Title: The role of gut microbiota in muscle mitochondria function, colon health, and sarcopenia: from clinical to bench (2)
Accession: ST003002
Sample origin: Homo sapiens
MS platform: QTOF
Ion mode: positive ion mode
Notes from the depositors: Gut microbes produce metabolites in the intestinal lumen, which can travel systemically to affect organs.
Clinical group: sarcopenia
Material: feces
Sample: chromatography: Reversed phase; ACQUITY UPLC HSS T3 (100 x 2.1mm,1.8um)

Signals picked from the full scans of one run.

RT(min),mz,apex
8.96,415.246,1.3e4
8.96,315.232,3.7e3
8.97,301.253,1.3e4
9.00,367.284,2.1e3
9.00,323.258,2.0e3
9.01,495.344,2.9e3
9.05,435.252,2.1e3
9.05,283.242,1.9e3
9.05,419.277,8.5e4
9.05,379.284,3.2e4
9.06,361.274,2.2e3
9.11,415.246,7.8e3
9.12,315.232,4.2e3
9.14,433.256,9.3e3
9.14,428.300,3.6e3
9.15,87.044,2.1e3
9.16,227.126,4.6e3
9.16,435.270,2.1e3
9.27,501.354,2.2e3
9.31,417.262,5.1e4
9.32,317.248,2.1e4
9.32,395.279,1.0e4
9.35,510.355,2.5e3
9.43,417.262,4.7e4
9.43,317.248,2.0e4
9.43,395.279,7.3e3
9.45,353.269,1.2e4
9.45,375.251,1.0e4
9.45,335.258,5.0e3
9.46,185.115,3.2e3
9.58,441.261,6.1e3
9.58,419.278,3.0e3
9.59,338.316,2.4e3
9.63,391.246,4.8e3
9.71,429.319,5.7e3
9.73,505.349,2.1e3
9.73,531.364,1.9e3
9.74,399.287,1.2e4
9.74,359.294,4.6e3
9.76,515.319,2.9e3
